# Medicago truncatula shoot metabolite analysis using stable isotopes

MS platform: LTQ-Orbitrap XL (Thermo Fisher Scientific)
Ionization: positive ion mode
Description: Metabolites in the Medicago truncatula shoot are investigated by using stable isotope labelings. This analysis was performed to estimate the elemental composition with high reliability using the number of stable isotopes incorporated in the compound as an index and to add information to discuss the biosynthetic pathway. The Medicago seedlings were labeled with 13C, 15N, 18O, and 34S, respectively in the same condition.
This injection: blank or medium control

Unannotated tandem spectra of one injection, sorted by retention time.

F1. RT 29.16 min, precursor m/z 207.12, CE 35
89.05 <89>; 116.08 <28>; 124.14 <27>; 125.08 <25>; 133.05 <167>; 145.04 <106>; 148.13 <56>; 149.09 <41>; 151.08 <353>; 161.15 <24>; 165.11 <999>; 166.15 <462>; 167.04 <182>; 185.20 <245>; 186.38 <46>; 189.14 <78>; 190.15 <33>; 194.00 <123>; 195.17 <24>; 197.08 <28>; 197.98 <34>; 199.02 <38>

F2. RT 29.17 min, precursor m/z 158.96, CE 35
70.93 <12>; 72.02 <31>; 76.98 <12>; 89.00 <17>; 91.01 <142>; 96.90 <999>; 100.88 <26>; 106.91 <46>; 113.00 <79>; 114.13 <50>; 114.88 <176>; 116.98 <88>; 118.00 <119>; 128.90 <138>; 131.13 <46>; 137.96 <41>; 138.68 <20>; 141.08 <54>; 144.00 <17>; 147.18 <49>; 149.92 <27>; 158.66 <18>

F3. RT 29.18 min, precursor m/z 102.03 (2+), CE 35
56.67 <10>; 59.92 <999>; 81.82 <919>; 84.73 <11>; 90.74 <602>; 91.46 <15>; 94.12 <12>; 102.40 <38>; 111.25 <24>; 121.00 <23>

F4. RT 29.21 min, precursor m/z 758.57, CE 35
221.46 <114>; 249.13 <90>; 265.13 <104>; 281.16 <999>; 325.20 <96>; 341.21 <124>; 367.35 <108>; 372.32 <335>; 388.16 <84>; 414.74 <83>; 429.11 <376>; 503.00 <825>; 525.30 <137>; 526.70 <98>; 573.43 <102>; 584.60 <133>; 602.74 <86>; 624.68 <162>; 711.65 <328>; 736.07 <340>; 740.37 <119>; 741.18 <103>

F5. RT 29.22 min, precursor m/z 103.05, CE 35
59.92 <784>; 81.81 <999>; 82.61 <11>; 90.74 <587>; 91.58 <12>; 99.02 <22>

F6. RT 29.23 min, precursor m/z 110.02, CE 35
87.54 <12>; 89.53 <999>; 96.41 <12>; 98.41 <339>; 109.94 <13>

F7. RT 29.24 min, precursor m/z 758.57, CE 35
265.34 <271>; 281.26 <999>; 282.30 <812>; 298.76 <265>; 429.06 <773>; 430.17 <245>; 445.30 <287>; 496.69 <292>; 503.05 <997>; 504.13 <407>; 540.17 <260>; 646.94 <643>; 673.80 <307>; 690.64 <218>; 711.49 <304>; 712.23 <234>; 719.13 <225>; 719.77 <260>; 739.22 <759>; 740.67 <976>; 741.61 <323>; 746.30 <310>

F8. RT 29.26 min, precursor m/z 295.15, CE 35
123.03 <515>; 137.03 <320>; 181.19 <473>; 195.09 <253>; 207.22 <76>; 211.20 <101>; 215.00 <125>; 221.23 <85>; 225.34 <115>; 235.20 <170>; 237.20 <999>; 249.06 <197>; 251.18 <81>; 253.26 <158>; 254.12 <88>; 259.25 <180>; 266.04 <119>; 267.17 <185>; 277.14 <978>; 278.18 <104>; 280.42 <82>; 281.30 <128>

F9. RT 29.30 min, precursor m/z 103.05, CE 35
60.01 <999>; 60.97 <21>; 81.83 <971>; 90.68 <570>; 91.37 <20>; 99.65 <28>

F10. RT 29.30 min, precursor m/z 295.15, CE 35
123.04 <336>; 137.03 <205>; 181.01 <333>; 189.20 <71>; 195.16 <264>; 199.31 <82>; 214.85 <110>; 225.34 <75>; 235.10 <174>; 237.12 <547>; 239.18 <74>; 245.30 <117>; 249.13 <179>; 252.15 <72>; 253.22 <160>; 259.30 <118>; 267.25 <151>; 277.25 <999>; 278.09 <102>; 279.40 <71>; 280.19 <123>; 281.24 <131>

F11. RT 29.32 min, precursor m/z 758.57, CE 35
281.14 <999>; 298.91 <358>; 355.39 <261>; 429.24 <756>; 502.93 <601>; 504.05 <282>; 611.74 <212>; 615.14 <361>; 639.75 <237>; 641.47 <515>; 642.70 <211>; 645.61 <401>; 659.39 <477>; 672.01 <342>; 677.79 <512>; 695.91 <248>; 712.23 <199>; 713.45 <309>; 739.52 <853>; 740.64 <689>; 741.59 <301>; 745.12 <417>

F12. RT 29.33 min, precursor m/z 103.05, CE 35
59.92 <905>; 61.06 <11>; 81.80 <999>; 82.70 <15>; 90.73 <632>; 91.45 <11>; 99.70 <13>

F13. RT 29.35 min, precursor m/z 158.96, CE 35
72.01 <32>; 91.01 <141>; 96.93 <999>; 98.91 <16>; 100.89 <25>; 102.09 <18>; 107.02 <27>; 107.92 <18>; 112.99 <73>; 114.13 <35>; 114.93 <190>; 116.92 <75>; 117.95 <163>; 128.98 <106>; 131.12 <59>; 137.98 <61>; 138.61 <35>; 141.07 <26>; 144.18 <13>; 144.97 <15>; 147.21 <54>; 149.65 <29>

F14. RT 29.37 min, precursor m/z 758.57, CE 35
281.22 <999>; 335.64 <120>; 346.80 <274>; 428.92 <195>; 440.23 <204>; 496.40 <152>; 502.63 <238>; 503.43 <285>; 558.69 <271>; 574.83 <136>; 616.88 <118>; 645.55 <145>; 671.87 <281>; 672.78 <199>; 674.20 <496>; 685.61 <129>; 695.79 <145>; 711.78 <182>; 733.04 <125>; 739.33 <374>; 740.41 <218>; 741.20 <267>

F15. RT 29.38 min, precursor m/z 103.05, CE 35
59.95 <999>; 61.04 <15>; 81.83 <994>; 82.57 <17>; 90.67 <665>; 94.10 <12>; 99.31 <31>; 99.92 <18>

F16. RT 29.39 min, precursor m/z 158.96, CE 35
71.97 <35>; 91.05 <144>; 96.98 <999>; 101.04 <35>; 102.05 <17>; 106.98 <51>; 107.98 <14>; 113.02 <77>; 114.08 <53>; 114.96 <191>; 116.94 <70>; 118.00 <134>; 126.11 <12>; 129.00 <132>; 131.18 <80>; 138.24 <47>; 140.83 <20>; 144.24 <23>; 146.60 <27>; 147.42 <51>; 149.97 <19>; 159.03 <19>

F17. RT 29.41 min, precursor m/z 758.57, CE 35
281.18 <999>; 282.07 <660>; 355.33 <413>; 373.62 <140>; 429.18 <348>; 467.09 <213>; 502.73 <836>; 503.99 <311>; 647.75 <245>; 661.42 <359>; 672.87 <145>; 673.93 <252>; 692.87 <190>; 700.73 <151>; 702.40 <309>; 710.78 <294>; 711.83 <336>; 713.02 <237>; 723.15 <406>; 738.60 <143>; 739.30 <624>; 741.28 <617>

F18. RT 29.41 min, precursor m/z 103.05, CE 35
59.95 <999>; 81.85 <762>; 82.53 <42>; 90.75 <478>; 91.61 <12>; 99.48 <27>

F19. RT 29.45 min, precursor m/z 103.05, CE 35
59.92 <999>; 81.84 <821>; 82.54 <20>; 90.74 <491>; 99.42 <15>

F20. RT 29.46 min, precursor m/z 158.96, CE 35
72.02 <29>; 90.97 <134>; 96.90 <999>; 99.00 <13>; 100.96 <28>; 102.12 <16>; 106.98 <32>; 108.07 <17>; 112.93 <66>; 114.09 <49>; 115.00 <168>; 116.98 <71>; 118.02 <123>; 129.00 <103>; 131.01 <61>; 138.01 <36>; 138.64 <31>; 140.97 <35>; 144.25 <17>; 146.89 <22>; 147.53 <20>; 149.91 <22>

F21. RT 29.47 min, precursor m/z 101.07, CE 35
56.94 <48>; 59.02 <570>; 60.00 <999>; 73.00 <19>; 79.99 <20>; 80.60 <13>; 83.04 <32>

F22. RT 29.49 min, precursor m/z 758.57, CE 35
265.28 <275>; 281.25 <985>; 282.17 <431>; 298.53 <403>; 341.29 <467>; 358.75 <296>; 378.23 <389>; 428.99 <999>; 496.59 <349>; 502.95 <954>; 528.96 <280>; 647.81 <371>; 672.30 <595>; 673.99 <403>; 695.03 <608>; 710.69 <347>; 711.91 <723>; 712.88 <382>; 721.76 <291>; 739.24 <929>; 740.31 <819>; 741.17 <778>

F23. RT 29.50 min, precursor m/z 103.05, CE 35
59.90 <999>; 81.83 <964>; 90.76 <478>; 99.91 <21>

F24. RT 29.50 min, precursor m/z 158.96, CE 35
72.04 <29>; 88.99 <18>; 91.00 <159>; 96.90 <999>; 100.90 <30>; 102.12 <18>; 106.94 <34>; 108.04 <15>; 112.99 <70>; 114.03 <42>; 114.98 <200>; 117.03 <73>; 117.98 <113>; 128.90 <115>; 131.04 <40>; 138.35 <50>; 141.11 <36>; 144.11 <15>; 146.77 <54>; 147.67 <32>; 149.85 <28>; 158.94 <12>

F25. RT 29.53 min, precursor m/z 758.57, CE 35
281.23 <923>; 298.62 <260>; 299.23 <161>; 341.18 <244>; 344.19 <197>; 355.19 <326>; 367.34 <182>; 429.25 <202>; 503.04 <843>; 582.37 <168>; 603.77 <238>; 645.68 <297>; 646.88 <197>; 658.82 <186>; 660.64 <202>; 661.42 <220>; 705.98 <164>; 711.72 <525>; 723.09 <210>; 739.43 <999>; 740.56 <452>; 741.45 <464>

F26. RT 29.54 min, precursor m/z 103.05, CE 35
59.95 <999>; 81.83 <850>; 82.54 <27>; 90.68 <488>; 99.32 <15>

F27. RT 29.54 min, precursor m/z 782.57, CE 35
232.04 <623>; 314.33 <277>; 335.06 <118>; 396.19 <250>; 464.35 <76>; 467.48 <301>; 502.48 <228>; 577.41 <209>; 579.40 <373>; 584.30 <313>; 599.54 <154>; 612.16 <213>; 678.28 <250>; 684.38 <191>; 688.63 <100>; 692.39 <249>; 696.91 <62>; 701.75 <386>; 712.30 <279>; 723.46 <999>; 739.85 <135>; 764.79 <930>

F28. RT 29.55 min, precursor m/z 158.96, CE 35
71.99 <26>; 76.93 <11>; 90.99 <142>; 96.97 <999>; 100.77 <23>; 107.01 <42>; 108.07 <18>; 112.90 <80>; 114.08 <49>; 114.96 <188>; 116.91 <70>; 118.00 <143>; 128.95 <131>; 131.12 <64>; 138.25 <87>; 141.13 <30>; 142.05 <20>; 144.32 <10>; 146.93 <59>; 147.65 <19>; 149.84 <38>; 156.04 <22>

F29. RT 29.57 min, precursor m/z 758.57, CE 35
281.24 <999>; 282.36 <435>; 335.40 <174>; 341.10 <191>; 429.13 <328>; 430.15 <189>; 496.29 <208>; 502.89 <206>; 568.95 <174>; 573.73 <288>; 654.50 <180>; 659.25 <331>; 673.36 <176>; 677.02 <176>; 709.33 <188>; 712.36 <221>; 712.98 <173>; 714.46 <180>; 715.78 <206>; 723.55 <181>; 739.35 <521>; 740.93 <784>

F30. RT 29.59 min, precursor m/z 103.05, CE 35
59.93 <999>; 81.84 <992>; 82.52 <44>; 90.34 <208>; 90.96 <381>; 99.15 <13>

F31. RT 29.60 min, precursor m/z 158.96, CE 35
72.03 <17>; 89.01 <12>; 90.94 <137>; 96.99 <999>; 100.99 <26>; 102.16 <21>; 107.04 <28>; 108.10 <24>; 113.04 <82>; 114.00 <26>; 114.93 <189>; 116.95 <75>; 117.89 <111>; 128.89 <131>; 131.15 <56>; 136.05 <12>; 138.31 <74>; 141.09 <27>; 144.03 <13>; 146.94 <17>; 147.59 <18>; 149.69 <18>

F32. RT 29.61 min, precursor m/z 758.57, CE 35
249.08 <210>; 281.18 <915>; 281.90 <227>; 298.52 <346>; 341.90 <220>; 429.06 <347>; 449.97 <199>; 497.62 <211>; 502.95 <999>; 601.41 <185>; 607.07 <210>; 627.42 <203>; 657.32 <242>; 659.52 <509>; 660.67 <252>; 695.78 <442>; 699.31 <193>; 711.19 <271>; 711.81 <405>; 739.34 <328>; 740.04 <194>; 741.34 <644>

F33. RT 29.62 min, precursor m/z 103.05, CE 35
59.94 <972>; 81.80 <999>; 82.62 <23>; 90.73 <519>; 91.52 <35>; 99.61 <63>

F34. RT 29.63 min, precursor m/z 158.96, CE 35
72.12 <12>; 77.02 <17>; 90.92 <173>; 96.90 <999>; 99.07 <11>; 100.96 <33>; 102.13 <18>; 106.97 <30>; 108.04 <17>; 112.97 <79>; 114.25 <31>; 115.06 <195>; 117.00 <70>; 118.00 <146>; 129.02 <114>; 131.06 <78>; 138.32 <91>; 141.18 <25>; 142.06 <17>; 147.19 <47>; 156.39 <11>; 158.88 <23>

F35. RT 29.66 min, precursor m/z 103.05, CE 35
59.93 <999>; 81.84 <898>; 82.55 <16>; 90.67 <596>; 91.38 <29>; 99.65 <41>

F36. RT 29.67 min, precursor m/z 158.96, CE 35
71.13 <17>; 71.96 <18>; 90.99 <125>; 96.90 <999>; 99.06 <19>; 100.92 <24>; 102.12 <22>; 106.94 <36>; 108.00 <15>; 112.92 <73>; 114.16 <34>; 114.92 <207>; 116.93 <100>; 117.89 <135>; 129.01 <95>; 131.09 <62>; 137.93 <62>; 138.60 <26>; 141.06 <26>; 144.17 <13>; 147.15 <53>; 149.73 <26>

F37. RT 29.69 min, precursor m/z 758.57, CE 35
281.17 <999>; 306.19 <427>; 325.00 <450>; 326.93 <301>; 429.11 <425>; 485.18 <266>; 502.84 <357>; 503.88 <350>; 571.65 <269>; 660.40 <268>; 668.64 <367>; 672.40 <302>; 674.01 <413>; 711.05 <371>; 711.79 <367>; 712.66 <423>; 722.52 <302>; 738.79 <555>; 739.60 <639>; 740.60 <563>; 741.39 <309>; 742.37 <435>

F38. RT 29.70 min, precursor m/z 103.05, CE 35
59.96 <944>; 81.86 <999>; 82.54 <16>; 85.06 <18>; 90.74 <612>; 99.39 <14>

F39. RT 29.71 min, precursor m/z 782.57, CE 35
252.28 <340>; 316.34 <138>; 317.41 <437>; 452.95 <999>; 497.16 <108>; 520.48 <238>; 531.19 <394>; 541.32 <72>; 575.61 <370>; 597.49 <321>; 611.49 <134>; 620.18 <219>; 660.75 <382>; 697.80 <350>; 722.62 <230>; 723.40 <725>; 724.10 <114>; 736.84 <123>; 765.55 <261>

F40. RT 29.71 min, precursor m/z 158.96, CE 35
70.91 <12>; 72.02 <22>; 88.91 <14>; 90.95 <114>; 96.87 <999>; 98.95 <23>; 100.89 <24>; 102.14 <13>; 106.99 <27>; 112.93 <56>; 113.99 <28>; 115.01 <201>; 116.98 <73>; 118.00 <118>; 128.92 <90>; 130.99 <52>; 138.04 <48>; 138.69 <15>; 140.98 <42>; 144.15 <15>; 146.94 <31>; 147.57 <17>

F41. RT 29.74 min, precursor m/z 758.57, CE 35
249.11 <280>; 281.13 <999>; 282.17 <385>; 361.12 <306>; 429.07 <589>; 502.47 <219>; 503.25 <735>; 592.11 <305>; 592.85 <275>; 645.52 <370>; 659.70 <363>; 672.04 <311>; 674.41 <277>; 687.58 <227>; 693.89 <222>; 694.91 <212>; 710.69 <267>; 711.57 <331>; 713.47 <327>; 723.24 <243>; 739.36 <595>; 740.98 <721>

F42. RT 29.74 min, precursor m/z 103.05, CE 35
59.93 <999>; 61.11 <11>; 81.83 <740>; 82.51 <26>; 90.70 <531>; 97.92 <14>; 99.83 <17>

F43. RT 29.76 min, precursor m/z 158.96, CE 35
71.98 <18>; 88.96 <13>; 91.01 <131>; 96.88 <999>; 98.96 <18>; 100.96 <28>; 102.07 <25>; 107.00 <23>; 112.90 <62>; 114.16 <47>; 114.91 <244>; 116.89 <68>; 117.89 <113>; 124.93 <18>; 128.90 <99>; 131.04 <95>; 138.34 <66>; 141.08 <48>; 144.24 <14>; 146.89 <37>; 147.53 <17>; 149.48 <14>

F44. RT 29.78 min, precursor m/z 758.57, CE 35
281.17 <999>; 282.27 <224>; 336.83 <237>; 339.90 <174>; 383.33 <242>; 393.47 <205>; 429.22 <197>; 503.05 <396>; 504.24 <226>; 518.25 <264>; 645.72 <188>; 659.42 <222>; 661.22 <482>; 671.92 <266>; 673.90 <270>; 694.12 <350>; 711.85 <464>; 713.05 <292>; 739.13 <579>; 740.32 <321>; 741.38 <302>; 746.28 <319>

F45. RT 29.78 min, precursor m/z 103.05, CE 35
59.92 <962>; 61.03 <18>; 81.81 <999>; 82.55 <14>; 90.68 <548>; 91.33 <20>

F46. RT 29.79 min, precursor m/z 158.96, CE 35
71.97 <27>; 90.92 <143>; 97.00 <999>; 100.99 <21>; 102.06 <16>; 106.91 <35>; 107.99 <14>; 113.03 <84>; 114.17 <46>; 114.94 <212>; 116.99 <64>; 117.95 <132>; 129.03 <100>; 131.04 <55>; 138.33 <69>; 141.00 <31>; 144.41 <10>; 147.08 <50>; 149.79 <19>

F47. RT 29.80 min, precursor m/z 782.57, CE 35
302.16 <332>; 465.55 <440>; 470.10 <999>; 502.61 <207>; 503.46 <248>; 584.28 <91>; 599.82 <85>; 601.51 <167>; 612.15 <345>; 646.06 <199>; 686.07 <126>; 696.16 <256>; 697.03 <533>; 697.94 <196>; 703.66 <213>; 713.54 <154>; 722.49 <469>; 723.27 <706>; 731.32 <129>; 746.36 <274>; 752.92 <257>; 764.00 <317>

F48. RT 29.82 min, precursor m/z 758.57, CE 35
279.74 <381>; 281.10 <895>; 282.13 <480>; 298.78 <377>; 341.07 <182>; 409.20 <190>; 429.26 <251>; 502.98 <999>; 573.57 <329>; 646.61 <257>; 651.23 <389>; 660.21 <186>; 661.65 <240>; 673.25 <453>; 696.96 <211>; 697.90 <216>; 710.80 <306>; 712.00 <324>; 713.10 <218>; 739.29 <506>; 740.32 <290>; 741.34 <286>

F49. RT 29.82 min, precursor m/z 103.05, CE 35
59.95 <947>; 81.86 <999>; 82.55 <15>; 86.07 <10>; 89.02 <15>; 90.75 <650>; 91.46 <33>; 99.82 <23>

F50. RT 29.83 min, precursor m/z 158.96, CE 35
72.00 <21>; 90.87 <120>; 96.83 <999>; 98.87 <15>; 100.93 <39>; 102.09 <15>; 107.02 <46>; 107.94 <17>; 113.02 <76>; 113.93 <35>; 114.94 <193>; 116.95 <91>; 117.93 <132>; 129.01 <112>; 130.94 <74>; 137.94 <39>; 138.58 <43>; 141.08 <31>; 144.08 <16>; 147.30 <62>; 149.54 <20>; 150.17 <13>

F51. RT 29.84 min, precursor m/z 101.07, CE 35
56.96 <29>; 58.92 <484>; 59.93 <999>; 80.57 <33>; 82.99 <31>

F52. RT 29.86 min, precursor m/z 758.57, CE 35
248.77 <217>; 265.21 <246>; 281.21 <999>; 282.08 <290>; 342.16 <207>; 428.93 <207>; 474.01 <177>; 499.34 <231>; 500.46 <242>; 502.74 <675>; 503.90 <248>; 647.84 <526>; 654.00 <306>; 659.49 <217>; 671.88 <303>; 676.84 <265>; 711.31 <492>; 713.17 <317>; 717.08 <407>; 739.74 <470>; 740.40 <198>; 742.10 <541>

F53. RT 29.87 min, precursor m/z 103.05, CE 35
59.93 <805>; 60.92 <16>; 81.81 <999>; 82.56 <16>; 90.73 <561>; 91.53 <27>

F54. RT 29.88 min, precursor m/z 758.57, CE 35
271.04 <86>; 281.35 <275>; 282.02 <158>; 304.37 <87>; 320.01 <108>; 327.59 <70>; 355.14 <77>; 429.58 <77>; 502.86 <84>; 504.37 <169>; 510.30 <110>; 544.88 <71>; 563.55 <71>; 601.44 <76>; 613.01 <83>; 647.58 <79>; 671.59 <102>; 673.94 <161>; 695.52 <134>; 696.41 <103>; 741.48 <999>; 742.75 <126>

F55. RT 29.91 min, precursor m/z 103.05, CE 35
59.89 <999>; 81.80 <982>; 82.53 <18>; 90.73 <542>; 91.47 <17>; 99.86 <25>

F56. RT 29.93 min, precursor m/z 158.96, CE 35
72.12 <28>; 77.01 <13>; 90.99 <147>; 96.97 <999>; 100.82 <31>; 102.00 <18>; 106.96 <39>; 108.01 <14>; 113.01 <91>; 114.14 <52>; 115.04 <184>; 116.90 <56>; 117.96 <132>; 128.99 <95>; 131.06 <55>; 138.25 <67>; 141.03 <18>; 144.24 <17>; 146.93 <35>; 147.59 <29>; 149.64 <20>; 150.28 <17>

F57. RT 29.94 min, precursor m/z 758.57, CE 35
281.17 <999>; 282.18 <289>; 341.22 <395>; 346.44 <394>; 377.35 <337>; 428.98 <407>; 503.01 <684>; 504.52 <200>; 603.57 <306>; 617.14 <281>; 623.07 <200>; 647.29 <518>; 658.46 <197>; 659.77 <398>; 672.14 <205>; 674.87 <235>; 699.12 <217>; 700.68 <210>; 711.10 <615>; 739.66 <838>; 740.57 <480>; 741.46 <291>

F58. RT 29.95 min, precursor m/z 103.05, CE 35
59.91 <925>; 81.81 <999>; 82.60 <14>; 84.98 <14>; 90.77 <558>; 99.56 <21>

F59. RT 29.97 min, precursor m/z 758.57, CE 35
258.23 <414>; 281.23 <977>; 282.34 <246>; 297.77 <359>; 298.72 <223>; 326.51 <242>; 341.43 <389>; 416.17 <535>; 429.23 <379>; 503.17 <786>; 520.70 <208>; 575.74 <263>; 619.47 <222>; 643.47 <263>; 647.40 <429>; 661.64 <211>; 673.81 <999>; 674.72 <192>; 697.14 <387>; 715.27 <349>; 736.63 <194>; 741.40 <595>

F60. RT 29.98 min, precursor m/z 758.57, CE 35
249.04 <364>; 281.24 <875>; 298.81 <347>; 341.01 <294>; 355.48 <438>; 420.29 <383>; 429.24 <257>; 487.01 <366>; 503.01 <999>; 646.19 <497>; 647.56 <501>; 658.64 <257>; 661.50 <343>; 673.59 <375>; 684.84 <329>; 694.98 <296>; 709.36 <370>; 711.07 <402>; 712.21 <527>; 721.72 <507>; 723.19 <381>; 739.38 <660>

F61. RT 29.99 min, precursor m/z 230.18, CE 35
148.20 <52>; 189.00 <16>; 212.21 <999>; 213.11 <13>; 230.32 <13>

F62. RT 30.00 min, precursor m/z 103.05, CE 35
59.99 <999>; 81.83 <930>; 82.53 <27>; 90.74 <500>; 91.42 <16>; 99.49 <19>

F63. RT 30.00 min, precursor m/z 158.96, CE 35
70.98 <11>; 72.06 <23>; 90.98 <114>; 96.99 <999>; 98.92 <12>; 101.08 <20>; 107.00 <29>; 107.95 <16>; 112.92 <80>; 114.11 <38>; 114.88 <206>; 117.02 <81>; 118.01 <104>; 129.01 <138>; 131.03 <68>; 137.96 <49>; 138.59 <28>; 141.17 <20>; 144.10 <26>; 146.72 <25>; 147.46 <21>; 149.94 <19>
